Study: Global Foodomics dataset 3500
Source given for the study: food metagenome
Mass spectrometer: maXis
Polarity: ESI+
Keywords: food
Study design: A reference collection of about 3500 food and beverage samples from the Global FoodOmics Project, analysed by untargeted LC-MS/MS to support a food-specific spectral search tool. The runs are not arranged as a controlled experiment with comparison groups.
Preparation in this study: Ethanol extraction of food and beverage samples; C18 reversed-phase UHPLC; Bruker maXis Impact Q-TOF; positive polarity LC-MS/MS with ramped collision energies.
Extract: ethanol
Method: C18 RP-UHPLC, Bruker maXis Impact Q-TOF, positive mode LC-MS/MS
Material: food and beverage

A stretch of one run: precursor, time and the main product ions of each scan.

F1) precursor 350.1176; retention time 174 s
106.064 100, 107.067 10, 113.983 5, 114.000 21, 114.038 15, 115.002 5, 115.041 7, 118.066 22, 119.069 6, 130.064 6, 146.061 23, 147.026 9, 147.064 5, 160.044 28, 162.040 9, 164.051 27, 165.066 9, 174.053 22, 192.051 24, 193.056 7, 218.032 6, 259.092 6

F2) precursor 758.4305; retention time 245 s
70.062 5, 86.097 5, 173.128 11, 183.150 33, 201.122 11, 211.144 88, 212.149 12, 215.139 12, 227.177 4, 235.092 11, 280.164 4, 296.232 8, 298.176 47, 299.180 6, 324.229 62, 325.229 14, 330.169 5, 348.181 13, 349.185 4, 383.262 14, 393.248 12, 394.248 3, 407.263 6, 411.260 58, 412.262 11, 425.274 16, 496.352 10, 497.352 7, 506.335 9, 524.346 34, 525.346 12, 540.305 7, 558.313 100, 559.313 29, 625.391 6, 758.426 16

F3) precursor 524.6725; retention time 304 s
106.065 47, 107.071 3, 114.037 24, 142.032 6, 160.044 100, 161.045 15, 162.025 4, 163.088 8, 173.072 7, 174.055 10, 179.049 5, 185.071 3, 189.072 4, 191.078 3, 201.066 12, 201.161 4, 233.062 6, 241.059 3, 259.071 10, 279.113 7, 333.091 27, 334.093 7, 350.115 4

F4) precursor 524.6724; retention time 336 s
106.066 36, 107.069 5, 114.038 19, 118.065 4, 142.030 4, 160.042 100, 161.045 13, 162.034 5, 163.083 4, 173.072 13, 174.063 4, 191.083 8, 200.035 5, 201.067 31, 208.109 7, 213.067 4, 217.065 13, 241.056 6, 248.102 5, 259.072 25, 260.076 4, 287.082 5, 289.099 4, 324.140 4, 333.091 60, 334.092 11, 335.096 5, 381.155 7, 407.139 6

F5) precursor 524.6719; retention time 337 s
106.064 30, 114.038 22, 146.062 3, 160.043 100, 161.046 6, 162.038 8, 163.086 6, 173.072 9, 174.056 3, 185.072 3, 191.082 9, 200.036 3, 201.066 18, 203.078 3, 208.105 4, 213.066 6, 217.063 5, 218.024 3, 241.061 4, 248.100 4, 259.071 18, 260.077 3, 279.106 2, 287.085 4, 306.127 3, 324.139 6, 333.091 32, 334.096 7, 335.080 2, 336.135 4, 381.152 4

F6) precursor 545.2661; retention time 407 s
120.966 6, 136.932 2, 145.999 2, 176.993 4, 184.073 16, 195.002 9, 228.983 3, 367.195 22, 368.197 6, 369.199 2, 385.212 2, 385.272 16, 386.275 4, 407.255 8, 425.268 9, 487.222 13, 503.094 2, 503.187 70, 504.191 17, 505.150 2, 505.233 100, 506.194 4, 506.238 16, 521.197 31, 522.198 9

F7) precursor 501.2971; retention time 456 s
120.966 7, 164.008 2, 176.994 2, 184.076 2, 195.002 12, 228.979 3, 267.269 2, 341.305 46, 342.312 4, 359.262 2, 381.294 5, 443.251 16, 444.261 2, 459.247 3, 461.263 100, 462.269 13, 477.228 5, 495.244 4

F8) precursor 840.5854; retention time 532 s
83.085 3, 86.097 3, 93.071 3, 111.117 2, 146.982 26, 159.118 3, 164.994 2, 184.073 100, 185.077 6, 250.253 2, 267.265 4, 341.307 8, 342.311 3, 354.297 2, 369.138 3, 400.287 2, 577.518 5, 635.541 8, 636.542 4, 651.536 17, 652.538 31, 653.550 56, 654.556 23, 655.558 5, 657.522 22, 658.523 10, 659.525 4, 662.586 5, 780.568 3, 781.515 58, 782.516 35, 783.527 10, 786.585 5, 837.654 3, 838.624 5, 840.589 46

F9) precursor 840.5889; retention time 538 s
86.097 2, 91.054 2, 97.102 3, 119.088 3, 125.000 5, 131.087 2, 146.982 11, 159.117 2, 184.073 100, 185.076 5, 186.079 2, 267.263 2, 341.306 7, 342.308 2, 385.275 3, 387.290 3, 400.285 3, 577.525 4, 635.541 6, 636.549 2, 651.538 17, 652.537 33, 653.549 70, 654.554 36, 655.558 6, 656.563 2, 657.525 16, 658.528 7, 662.582 4, 781.515 33, 782.515 25, 783.521 6, 836.620 3, 837.626 3, 838.615 4, 840.589 32

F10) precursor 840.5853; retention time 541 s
86.097 7, 95.087 3, 97.102 3, 121.101 3, 146.982 28, 184.073 100, 185.076 10, 250.256 5, 267.266 3, 341.306 12, 342.310 4, 354.295 3, 400.283 4, 577.512 3, 635.542 11, 636.543 6, 651.531 19, 652.539 40, 652.611 3, 653.549 67, 654.553 27, 655.562 8, 657.523 28, 658.525 16, 659.522 4, 662.582 5, 780.548 4, 781.515 93, 782.518 46, 783.520 12, 784.527 3, 786.575 6, 837.618 3, 838.522 3, 838.631 4, 840.588 78

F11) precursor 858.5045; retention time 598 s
120.967 2, 164.009 7, 184.073 100, 185.077 17, 186.078 7, 695.504 2, 717.486 14, 718.489 8, 815.463 6, 816.465 3, 854.561 5, 855.563 4, 858.504 11

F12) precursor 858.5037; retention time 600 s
120.966 3, 164.008 9, 184.074 100, 185.077 12, 186.079 4, 487.224 3, 695.505 4, 717.486 19, 718.490 10, 719.493 2, 815.463 8, 816.464 4, 854.561 3, 855.563 2, 856.579 2, 858.505 15

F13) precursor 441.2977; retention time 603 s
315.152 11, 441.298 100

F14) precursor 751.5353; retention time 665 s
97.101 3, 111.118 2, 119.084 2, 121.102 1, 129.054 1, 165.092 1, 184.073 25, 185.077 1, 279.269 1, 325.273 2, 354.273 2, 359.264 1, 361.274 4, 362.275 1, 385.267 1, 495.293 8, 496.293 2, 497.310 10, 498.308 2, 523.326 2, 607.509 12, 608.511 8, 609.516 3, 611.506 8, 612.504 4, 613.505 1, 749.518 2, 751.534 100

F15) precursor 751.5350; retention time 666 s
95.085 5, 119.085 3, 133.102 4, 146.983 8, 184.074 46, 185.084 4, 279.265 5, 311.256 4, 325.277 3, 354.278 3, 361.274 13, 495.289 8, 497.305 10, 573.487 3, 607.508 29, 608.509 13, 609.506 5, 611.508 14, 612.504 10, 697.479 5, 749.546 5, 751.532 100

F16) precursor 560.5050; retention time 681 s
559.519 32, 560.503 100

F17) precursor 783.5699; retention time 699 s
120.965 16, 145.998 4, 146.982 35, 164.008 49, 184.073 13, 252.268 6, 264.268 70, 265.272 13, 282.280 10, 415.224 7, 433.232 4, 487.223 6, 577.520 15, 578.521 6, 584.576 7, 585.582 3, 586.595 3, 599.502 23, 600.506 10, 602.588 17, 603.592 8, 623.503 30, 624.508 10, 645.485 100, 646.488 31, 647.493 5, 663.495 7, 723.494 26, 724.494 11, 725.502 3, 743.462 54, 744.466 18, 764.639 12, 765.645 6, 780.565 8, 783.569 19

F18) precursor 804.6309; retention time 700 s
86.097 2, 167.981 2, 184.074 88, 185.077 4, 264.268 3, 487.221 3, 804.634 100

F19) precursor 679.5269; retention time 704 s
439.204 5, 440.212 2, 495.264 25, 496.266 8, 497.275 1, 551.331 27, 552.333 10, 553.330 3, 607.391 32, 608.398 11, 609.405 2, 612.533 1, 663.456 23, 664.454 9, 665.456 3, 679.527 100

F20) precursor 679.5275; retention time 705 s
383.143 2, 439.204 8, 440.209 1, 452.293 1, 495.191 2, 495.266 45, 496.270 15, 497.276 2, 551.331 56, 552.332 15, 553.333 3, 607.391 45, 608.397 14, 609.390 3, 612.539 1, 663.455 35, 664.457 15, 665.459 3, 679.527 100

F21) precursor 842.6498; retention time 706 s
178.121 1, 184.073 1, 203.053 1, 414.374 1, 842.648 100

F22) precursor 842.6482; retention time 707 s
208.101 1, 782.581 1, 842.648 100

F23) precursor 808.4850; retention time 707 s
120.965 11, 146.980 5, 164.009 32, 167.980 6, 182.018 3, 184.074 76, 185.078 6, 185.991 2, 301.217 3, 373.213 6, 374.208 3, 441.240 4, 480.244 5, 487.221 9, 530.276 2, 552.245 6, 553.255 3, 625.516 4, 649.519 18, 650.525 6, 671.434 3, 671.500 60, 672.502 22, 673.505 2, 689.516 3, 749.512 5, 769.384 2, 769.475 32, 770.486 9, 771.483 2, 804.554 2, 804.633 3, 805.562 6, 805.627 4, 806.573 2, 808.487 100

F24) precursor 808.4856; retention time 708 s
120.966 16, 145.995 2, 146.981 7, 164.008 36, 167.979 10, 184.073 72, 185.076 9, 185.988 4, 186.078 2, 264.267 2, 301.216 5, 373.208 6, 415.225 3, 441.242 4, 459.246 2, 487.222 8, 488.225 4, 505.242 2, 552.249 5, 623.505 2, 625.520 2, 649.519 18, 650.521 5, 671.501 58, 672.505 21, 689.498 2, 750.505 2, 751.524 2, 766.445 2, 769.477 34, 770.483 9, 804.561 2, 804.642 2, 805.547 4, 806.567 2, 808.487 100

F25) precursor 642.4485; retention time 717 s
301.211 6, 370.240 4, 371.239 1, 404.221 3, 405.226 2, 639.333 1, 642.450 100

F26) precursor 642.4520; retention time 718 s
283.260 1, 301.211 7, 317.187 5, 364.233 1, 370.237 5, 371.241 1, 404.221 4, 642.450 100

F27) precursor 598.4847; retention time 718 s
76.023 20, 95.086 5, 122.027 100, 123.028 5, 124.023 6, 137.136 5, 239.239 25, 314.252 20, 315.260 6, 342.244 13, 343.240 8, 360.258 36, 361.258 16

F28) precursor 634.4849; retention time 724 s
136.044 7, 268.299 37, 269.305 6, 286.311 6, 366.373 4, 396.255 6, 616.642 11, 617.647 6, 634.486 100

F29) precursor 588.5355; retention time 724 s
587.551 12, 588.443 3, 588.531 100

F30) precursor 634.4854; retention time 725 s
118.032 7, 268.298 47, 269.300 11, 396.255 14, 397.249 6, 616.639 14, 617.641 5, 634.482 100

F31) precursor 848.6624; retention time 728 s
782.562 1, 848.660 100

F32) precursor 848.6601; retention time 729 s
184.074 1, 848.659 100

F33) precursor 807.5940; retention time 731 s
120.963 2, 125.000 3, 146.979 5, 164.008 7, 184.073 88, 185.075 8, 497.309 9, 498.322 4, 551.348 4, 552.358 2, 603.539 2, 649.518 5, 671.499 10, 672.495 4, 749.505 3, 769.476 9, 804.561 7, 805.557 6, 807.597 100

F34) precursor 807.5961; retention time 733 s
146.983 4, 164.009 7, 167.981 2, 184.073 81, 185.077 6, 185.989 2, 487.222 3, 497.311 7, 498.316 2, 552.354 3, 625.514 3, 649.515 6, 671.500 20, 672.491 3, 749.497 3, 769.427 3, 769.483 12, 770.492 2, 804.558 6, 805.559 5, 807.595 100

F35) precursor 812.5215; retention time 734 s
120.966 19, 146.001 4, 146.983 8, 164.007 63, 165.001 4, 167.981 4, 182.016 4, 184.074 28, 487.221 8, 552.242 5, 604.549 3, 631.469 3, 649.519 31, 650.524 13, 651.526 4, 671.499 100, 672.508 32, 673.508 14, 689.500 6, 750.512 4, 757.515 4, 769.474 52, 770.480 24, 771.486 10, 808.482 13, 808.598 23, 809.417 5, 809.490 34, 809.601 31, 810.497 12, 810.604 12, 812.516 75

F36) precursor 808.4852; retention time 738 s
120.966 9, 146.984 4, 164.009 20, 167.979 6, 184.073 46, 185.078 5, 185.989 2, 264.263 4, 265.253 3, 301.212 2, 373.212 5, 441.238 2, 480.248 4, 487.223 7, 488.217 2, 552.242 6, 627.537 2, 630.617 4, 649.522 11, 650.527 3, 671.499 32, 672.500 18, 673.510 2, 689.502 2, 749.516 3, 765.450 3, 769.479 19, 770.478 5, 804.554 2, 805.556 4, 806.615 2, 808.483 100

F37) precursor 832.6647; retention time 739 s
167.982 1, 184.075 3, 373.208 1, 487.229 1, 506.259 1, 649.520 1, 773.509 1, 829.553 1, 830.650 2, 832.664 100

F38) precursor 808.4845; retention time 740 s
120.965 8, 146.983 5, 164.009 15, 167.979 3, 184.073 62, 185.076 4, 252.268 12, 264.268 100, 265.270 14, 266.278 3, 282.277 11, 373.206 3, 487.224 8, 552.251 4, 601.611 3, 612.607 13, 614.623 3, 625.518 3, 630.618 35, 631.622 12, 649.519 10, 650.524 3, 671.498 37, 672.507 13, 749.511 5, 750.515 3, 769.474 24, 770.476 5, 792.670 24, 793.676 9, 794.673 3, 805.551 4, 805.611 3, 808.484 54

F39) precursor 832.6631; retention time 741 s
184.073 2, 832.664 100

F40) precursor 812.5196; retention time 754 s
120.968 26, 145.999 7, 146.982 6, 164.008 53, 167.982 7, 184.075 20, 185.986 6, 252.267 6, 264.268 65, 265.269 23, 282.275 12, 441.244 5, 487.223 5, 488.225 5, 505.234 5, 612.614 6, 630.606 11, 631.619 6, 649.511 34, 650.520 14, 671.501 100, 672.507 47, 673.507 13, 689.506 5, 690.513 5, 769.474 41, 770.402 5, 770.479 22, 771.488 10, 792.676 11, 808.483 20, 809.487 42, 810.491 25, 810.561 6, 810.599 11, 812.515 82
